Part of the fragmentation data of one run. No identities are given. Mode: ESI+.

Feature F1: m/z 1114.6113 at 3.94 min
S, 30-100% | 1114.6127
M, 10-30% | 581.3621	582.3876	843.4521	843.4984	900.4879	900.5223
W, 0-10% | 181.0951	229.1510	269.1521	272.1584	282.2030	287.1905	358.1848	366.1389	367.1487	415.2267	582.3604	586.2663	699.3505	705.3606	844.4783	901.8925	1036.7457	1050.4279	1091.8607	1112.5781	1112.6205

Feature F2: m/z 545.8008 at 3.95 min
S, 30-100% | 171.1104	217.1326	245.1284
M, 10-30% | 129.1035	143.1167	215.1387	227.0987	246.1289	326.1662	351.1984	460.7483
W, 0-10% | 116.0703	118.0875	136.0702	144.1194	159.0919	169.0947	181.1287	186.1203	218.1301	226.1175	229.1551	243.1311	244.1278	339.1990	352.2115	391.2363	468.2371

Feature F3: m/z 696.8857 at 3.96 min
S, 30-100% | 258.1068	437.2015	473.2374	695.3345
M, 10-30% | 86.0958	197.1228	229.1174	230.1140	240.0918	241.0774	243.1296	245.1249	263.1497	374.1720	409.2043	445.2365	454.1900	455.2020	550.2765	567.2672	567.3161	568.3214	592.3031	696.8763
W, 0-10% | 116.0669	310.2046	326.1701	417.2089

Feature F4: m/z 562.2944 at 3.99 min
S, 30-100% | 263.1388
M, 10-30% | 120.0774	244.1323	264.1325
W, 0-10% | 86.0952	87.1022	147.0780	166.0849	201.1405	213.0949	215.1389	226.1553	229.1152	230.1150	245.1236	258.1110	278.1375	279.1226	284.1161	289.1521	320.1614	341.1746	373.1856	389.2370	508.2945	518.2526	536.2744	549.9164

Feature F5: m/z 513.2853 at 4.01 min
S, 30-100% | 245.1136
M, 10-30% | 171.1477	246.1188	342.1852	455.2684
W, 0-10% | 120.0815	181.0951	195.1133	197.1273	199.1062	199.1433	201.1236	209.0929	217.1311	227.1060	247.1158	355.1638	358.2136	427.2671	456.2674	472.2974	473.3057	486.2640

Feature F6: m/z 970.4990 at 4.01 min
S, 30-100% | 399.1636	644.3031	645.3027	725.3579	970.5026
M, 10-30% | 213.1603	284.1427	327.2055	424.2513	513.2099	527.2209	582.3406	610.3408	726.3696	758.3448	853.4191	953.4981
W, 0-10% | 246.1402	256.1401	398.2031	529.2151	547.2452	583.3354	626.2985	627.2926	646.3143	759.3623	836.3795

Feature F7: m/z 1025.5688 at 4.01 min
S, 30-100% | 827.4283	828.4208	1025.5648
M, 10-30% | 373.1643	781.4586	782.4649	829.4457
W, 0-10% | 169.1283	179.0495	203.1038	213.1190	219.1248	244.1312	245.1126	263.1349	345.1385	355.1521	472.2940	486.2502	583.3195	653.4097	684.2843	783.4628	963.0656	963.8442	966.8045	975.2264	1023.9891

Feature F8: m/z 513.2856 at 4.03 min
S, 30-100% | 245.1121
M, 10-30% | 171.1480	199.1424	246.1158	342.1801	455.2650
W, 0-10% | 120.0783	209.0920	217.1325	227.1015	358.2112	425.2192	427.2697	456.2651	472.2921	486.2706

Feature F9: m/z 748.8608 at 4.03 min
S, 30-100% | 263.1380
M, 10-30% | 196.0613	264.1406	277.0850
W, 0-10% | 166.0867	185.0961	213.1212	259.0740	278.0800	374.1708	392.1765	588.3080	748.8578

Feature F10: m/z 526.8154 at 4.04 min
S, 30-100% | 187.1052	229.1509
M, 10-30% | 230.1552
W, 0-10% | 110.0722	127.0854	143.1167	171.1117	171.1471	183.1474	199.1371	215.0967	251.1508	425.2050	425.7057	523.3290

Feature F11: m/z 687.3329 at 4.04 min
S, 30-100% | 229.1533	440.2486
M, 10-30% | 212.1010	213.1223
W, 0-10% | 167.0816	183.1458	217.0853	230.1553	263.1331	288.1162	332.1639	343.1997	423.2278	441.2540	442.2503	534.2282	619.2745	668.3402

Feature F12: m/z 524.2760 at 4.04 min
S, 30-100% | 187.1061	229.1516
M, 10-30% | 171.1463	245.1111
W, 0-10% | 142.0834	169.0905	183.1464	199.1432	215.0995	230.1569	251.1474	425.2072	425.7067	441.7543	472.2887	476.2123	478.2746	494.2327

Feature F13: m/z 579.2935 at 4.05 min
S, 30-100% | 229.1538	279.1334
M, 10-30% | 212.0951	229.1151	244.1341	263.1392	309.1422	579.2979
W, 0-10% | 86.0936	101.0729	120.0811	129.1017	136.0739	141.1027	142.1221	169.0950	183.1451	185.0994	187.1022	205.1248	235.0752	247.1429	334.1827	339.1343	341.1204	342.1625	524.2763	558.2552

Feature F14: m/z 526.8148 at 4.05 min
S, 30-100% | 229.1531
M, 10-30% | 187.1075	230.1561
W, 0-10% | 86.0948	143.1169	171.1132	183.1485	215.1013	365.1953	425.2055	441.7621	523.3348	526.8160

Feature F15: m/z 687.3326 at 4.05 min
S, 30-100% | 229.1521	440.2481
M, 10-30% | 212.1002	217.0793	230.1544	288.1177
W, 0-10% | 183.1479	213.1220	343.1931	441.2514	472.1954	534.2209

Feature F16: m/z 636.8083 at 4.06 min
S, 30-100% | 229.1529
M, 10-30% | 212.1024	230.1572	440.2499
W, 0-10% | 159.0751	185.0948	187.0738	343.1971	441.2535	500.2119	534.2192

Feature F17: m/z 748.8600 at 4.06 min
S, 30-100% | 263.1371
M, 10-30% | 196.0607	213.1201	259.0717	264.1390	277.0830	748.8621
W, 0-10% | 120.0807	136.0752	166.0822	185.0900	209.0919	213.0832	214.1301	217.1313	230.1089	244.1250	245.1276	374.1628	392.1745	475.1887	503.1976	521.2069	588.2934

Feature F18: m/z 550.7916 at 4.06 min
S, 30-100% | 230.1123	337.2211
M, 10-30% | 136.0723	213.0862	217.1328	231.1130	235.1431	263.1373	365.2135
W, 0-10% | 133.0571	155.0763	173.1246	183.1483	184.1460	200.1129	215.0262	229.1531	233.1269	243.1164	245.1249	252.1291	343.1899	360.1912	399.1959	400.1993	431.2135	489.2628	527.0062

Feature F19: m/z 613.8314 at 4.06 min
S, 30-100% | 201.1212	300.1902	520.2866
M, 10-30% | 136.0768	173.1259	202.1254	229.1506	244.1287	255.1666	263.1327	301.1898	366.2197	463.2525	521.2876
W, 0-10% | 174.1295	183.1445	203.1056	217.1258	233.1245	235.1412	240.1274	245.1215	246.1284	272.1956	279.1299	365.2179	464.2612	522.2792

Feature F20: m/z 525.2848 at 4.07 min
S, 30-100% | 229.1530
M, 10-30% | 187.1068	230.1550
W, 0-10% | 171.1115	183.1477	441.7631	523.3365

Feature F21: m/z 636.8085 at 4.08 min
S, 30-100% | 229.1526
M, 10-30% | 212.1025	230.1571	440.2462
W, 0-10% | 159.0758	166.0538	187.0681	309.1415	343.1903	423.2228	441.2529	491.2153	500.2114	534.2185

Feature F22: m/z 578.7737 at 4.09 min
S, 30-100% | 279.1340
M, 10-30% | 229.1533	357.1486
W, 0-10% | 84.0825	132.1020	136.0757	183.1443	185.1692	212.0629	213.1608	229.0896	233.1262	261.1198	261.1607	263.1366	276.1269	280.1345	299.1014	340.1295	341.1158	358.1335	391.1608	442.1831	471.1722	488.1833	504.2277	539.2527	573.2664

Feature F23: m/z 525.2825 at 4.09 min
S, 30-100% | 229.1531
M, 10-30% | 230.1552
W, 0-10% | 171.1103	187.1067	441.7616	442.2651

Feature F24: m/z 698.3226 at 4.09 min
S, 30-100% | 229.1548
M, 10-30% | 230.1589	288.1184	440.2491	441.2646
W, 0-10% | 109.1030	120.0792	130.1046	136.0754	157.1019	159.0849	195.0833	200.1360	212.1068	217.0817	227.1083	240.1359	247.0981	263.1399	289.1187	289.1404	314.1696	324.1938	343.1920	371.1324	393.1848	583.2400	651.2937

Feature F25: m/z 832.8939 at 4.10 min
S, 30-100% | 229.1539	440.2481
M, 10-30% | 212.1025	441.2527	579.2399
W, 0-10% | 86.0951	230.1563	343.2040	358.1943	442.2514	491.1824	553.3268	561.2347	562.2052	562.2418	580.2567	755.3907	756.3763

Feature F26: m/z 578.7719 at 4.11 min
S, 30-100% | 185.1653	229.1543	279.1337
M, 10-30% | 213.1624	280.1363	357.1525
W, 0-10% | 86.0954	136.0708	143.0425	171.1508	184.0697	186.1655	189.0872	217.0906	229.0919	230.0911	230.1588	233.1273	243.1063	244.0920	259.0907	261.1318	270.1835	281.1372	442.1899	445.1822	504.2190	576.8618

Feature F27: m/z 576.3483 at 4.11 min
S, 30-100% | 185.1645	213.1609	229.1541	279.1332
M, 10-30% | 186.1626	230.1578	270.1748	280.1352	358.1486
W, 0-10% | 86.0956	102.0684	133.0855	159.0899	186.0945	211.1417	214.1638	215.0982	221.1386	246.1239	254.1577	281.1425	357.1465	359.1295	395.1475	470.2649	470.7823	504.2072	539.2489

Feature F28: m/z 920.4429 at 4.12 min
S, 30-100% | 229.1535	440.2504	640.3661	737.3026	918.4771
M, 10-30% | 212.1023	269.1180	288.1167	441.2543	450.2007	454.2553	553.3311	641.3676	667.2823	738.3249	916.4916
W, 0-10% | 87.0575	230.1648	287.1303	343.1928	395.7497	552.2526	642.3834	674.3165	718.3176	787.3901	912.9442	917.4994

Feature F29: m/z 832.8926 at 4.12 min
S, 30-100% | 229.1544	440.2517
M, 10-30% | 212.1012	230.1567	441.2544	579.2422
W, 0-10% | 292.1262	343.1958	423.2291	553.3373	562.2215	580.2446	640.3691	647.3090	755.3994	756.3984

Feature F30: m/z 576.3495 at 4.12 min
S, 30-100% | 185.1628	213.1580	229.1523
M, 10-30% | 230.1546	270.1777	279.1325
W, 0-10% | 86.0952	116.0677	186.1655	187.1044	214.1608	226.1504	358.1340	410.2486	470.7700	504.2151	576.3499

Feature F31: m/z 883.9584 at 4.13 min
S, 30-100% | 244.1268	300.1860	463.2484	883.9662
M, 10-30% | 201.1210	229.1531	357.2121	418.2319	440.2428
W, 0-10% | 136.0714	173.1260	202.1202	203.1101	205.1157	213.1470	217.1398	263.1353	301.1882	343.1956	435.2545	464.2544	640.3587	680.2759	689.3439	707.3694	708.3983	735.3784	802.9315

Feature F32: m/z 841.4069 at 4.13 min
S, 30-100% | 229.1535	440.2465
M, 10-30% | 212.1042	343.1991	441.2512	579.2444
W, 0-10% | 120.0778	185.1633	213.1083	217.1142	230.1537	231.1593	244.1267	263.1350	292.1226	318.1972	323.1709	339.1979	393.1784	442.2568	491.1817	580.2402	640.3724	669.3738	755.3818	756.3801	832.9001	833.3942

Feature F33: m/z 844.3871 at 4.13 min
S, 30-100% | 229.1528	440.2494
M, 10-30% | 230.1609	441.2493	579.2393	844.3791
W, 0-10% | 203.1010	212.1044	213.1173	215.1353	226.1212	264.1335	292.1273	318.2046	339.2037	341.1711	343.1932	365.1713	393.1733	442.2487	491.1804	517.2376	561.2229	562.2125	580.2564	755.3752	759.8909	833.3847

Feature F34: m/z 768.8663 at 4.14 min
S, 30-100% | 229.1541	244.1310	440.2544	527.2838	734.3454
M, 10-30% | 199.1427	212.1031	230.1593	263.1314	424.1971	441.2511	451.1825
W, 0-10% | 126.0546	157.1006	187.1046	201.1276	205.1187	211.1479	296.1905	323.1740	423.2213	601.2576	602.2930	603.3303	635.2758	656.3434	669.8216	755.4042

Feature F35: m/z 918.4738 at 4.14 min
S, 30-100% | 229.1536	440.2481	640.3636
M, 10-30% | 212.1021	454.2883	491.2609	641.3707	642.3756
W, 0-10% | 136.0731	215.1385	217.1332	230.1551	243.1678	244.1235	245.1320	263.1428	279.1059	302.1466	309.1516	332.1210	410.2234	454.2521	489.2501	509.2780	526.2806	622.3494	737.3105	787.3696

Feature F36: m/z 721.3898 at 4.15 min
S, 30-100% | 159.1097	187.1063	231.1698	244.1254	318.2025	323.1727	392.1909	640.3674
M, 10-30% | 115.0856	120.0786	147.0788	183.1470	195.1122	211.1438	212.1402	217.1150	295.1371	295.1774	428.2160	508.3186	543.3131	597.3080	606.3195	641.3672	646.8280	647.8447	655.3485	656.8472

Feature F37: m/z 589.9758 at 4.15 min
S, 30-100% | 201.1217	217.1352	244.1274	300.1889
M, 10-30% | 147.0759	173.1260	229.1487	233.1268	245.1311	263.1397	286.1390	587.3403
W, 0-10% | 86.0962	130.0488	157.1286	170.1206	171.1462	183.1460	200.1381	227.1027	242.9964	254.1500	299.0897	371.2479	399.2246	435.1836	502.2777	530.7511

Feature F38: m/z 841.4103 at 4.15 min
S, 30-100% | 229.1531	440.2508
M, 10-30% | 212.1008	230.1582	244.1286	441.2509	442.2593	579.2398	580.2531	675.3618	832.8934
W, 0-10% | 157.1012	215.1365	217.1246	261.1356	263.1368	264.1254	324.1555	339.1988	358.1991	392.1946	462.2319	477.1868	513.2546	640.3733	653.3365	769.3918	800.7471

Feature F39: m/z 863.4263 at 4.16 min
S, 30-100% | 863.4280
M, 10-30% | 230.1121
W, 0-10% | 120.0798	129.0510	136.0615	157.1291	171.1072	205.1124	226.1187	229.1549	244.1332	263.1383	283.1949	358.1920	366.1298	386.2281	491.2493	539.2961	548.2776	558.2161	640.3589	641.3486	707.3789	788.3774	789.3930	832.7949	857.7499	860.0106

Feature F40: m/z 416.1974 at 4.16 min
S, 30-100% | 136.0747	283.1404	311.1341
M, 10-30% | 120.0789	132.1007	227.1009	261.1216	284.1399
W, 0-10% | 86.0926	87.1007	102.0556	116.0687	121.0822	137.0781	181.0820	197.1255	199.1022	200.1051	233.1357	238.1187	243.1311	255.9842	312.1317	313.1378	346.1389

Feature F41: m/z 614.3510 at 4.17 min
S, 30-100% | 215.1372	272.1572
M, 10-30% | 155.0791	169.1324	216.1411	227.1709	229.1539	581.3618
W, 0-10% | 86.0988	127.0837	136.0727	197.1248	199.1801	209.0929	213.1316	244.1265	254.1477	255.1370	259.1136	273.1658	292.1234	385.2442	390.2321	405.2104	421.1685	437.2096	518.2853	519.2860

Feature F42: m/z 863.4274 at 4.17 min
S, 30-100% | 326.1693	548.2712	863.4277
M, 10-30% | 120.0792	141.0976	169.0941	227.0981	230.1086	263.1382	549.2659	641.3227	642.3228
W, 0-10% | 136.0763	187.1060	199.1115	231.1119	316.1602	323.1791	392.1898	397.1978	473.2383	542.2493	542.2864	543.2632	613.3400	788.3826	789.3961	792.4025

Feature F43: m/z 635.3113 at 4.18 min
S, 30-100% | 279.1334
M, 10-30% | 229.1507	280.1393
W, 0-10% | 136.0774	201.1175	213.1216	215.1477	263.1382	390.1754	505.2103	539.2448	557.3055	600.2675	617.3121	618.2838

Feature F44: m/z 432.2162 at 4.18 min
S, 30-100% | 120.0796
M, 10-30% | 121.0825	141.0971	223.1077	227.1028	245.1287	316.1586	326.1678
W, 0-10% | 109.0553	115.0864	135.0405	187.1115	193.0771	199.1033	200.1073	234.1063	243.1443	244.0296	244.1118	251.1705	280.0789	298.1734	308.1639	322.1689	353.1001	366.2282	396.1898	410.1937

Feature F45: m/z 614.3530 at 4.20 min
S, 30-100% | 215.1380	272.1575
M, 10-30% | 155.0798	199.1771	216.1346	229.1519	273.1612
W, 0-10% | 136.0713	169.1312	197.1305	226.1477	227.1755	230.1088	230.1552	249.1492	258.1070	292.1239	310.2135	367.2278	385.2387	421.1747	421.2469	423.2967	426.2402	480.3147	536.3698	581.3570	586.3425

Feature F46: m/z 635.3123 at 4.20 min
S, 30-100% | 279.1311
M, 10-30% | 229.1544	280.1343
W, 0-10% | 136.0753	263.1339	426.2061	442.1884	458.1908	505.2002

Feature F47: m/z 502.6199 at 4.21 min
S, 30-100% | 169.1321	229.1536	258.1078
M, 10-30% | 167.0805	195.0761	197.1272	212.1022	213.0875	230.1140	230.1568	240.1016	409.2097	437.2044
W, 0-10% | 84.0434	102.0538	127.0850	183.1481	209.0944	213.1272	241.0838	310.2181	312.1528	338.1439	355.1712	367.2311	436.2136	454.2311	496.8074

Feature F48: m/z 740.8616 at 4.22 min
S, 30-100% | 263.1374
M, 10-30% | 233.0919	264.1396
W, 0-10% | 166.0838	213.1199	217.1340	245.1241	261.0879	392.1816	505.2123	610.8182	611.3201	611.8206	714.3792	740.8700

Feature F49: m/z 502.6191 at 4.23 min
S, 30-100% | 169.1316	229.1537
M, 10-30% | 195.0751	197.1270	212.1015	230.1123	230.1561	240.0956	258.1061
W, 0-10% | 101.0698	120.0780	129.0642	167.0793	170.1362	183.1469	185.0921	213.0848	241.0803	310.2119	338.1342	355.1605	409.2077	410.2521	437.2089	454.2284	467.2650

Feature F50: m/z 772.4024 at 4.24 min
S, 30-100% | 244.1248	245.1302
M, 10-30% | 292.1217	357.2091	361.1699	527.2804	656.3216	772.3990
W, 0-10% | 97.0247	137.0761	183.1533	189.1333	201.1084	205.1217	212.1367	243.1200	245.1661	246.1270	257.2096	263.1342	355.1531	360.1989	365.2236	482.2527	507.2498	576.2911	602.3299	657.3211

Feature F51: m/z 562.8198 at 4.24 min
S, 30-100% | 171.1481	199.1425	227.1023	245.1112	344.1792
M, 10-30% | 118.0853	199.1060	200.1424	229.1151	246.1158	326.1676	342.1817	455.2638
W, 0-10% | 120.0810	209.0874	228.1036	247.1275	298.2103	343.1878	345.1848	355.1609	358.2106	427.2661	454.2240	456.2603	472.2865	486.2724	555.3282

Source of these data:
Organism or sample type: Mus musculus
MS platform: maXis
Preparation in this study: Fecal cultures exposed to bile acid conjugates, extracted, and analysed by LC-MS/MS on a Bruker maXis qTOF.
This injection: treatment: Ile-conjugated bile acid; material: fecal culture; dose: 50 uM; method: LC-MS maXis
Title: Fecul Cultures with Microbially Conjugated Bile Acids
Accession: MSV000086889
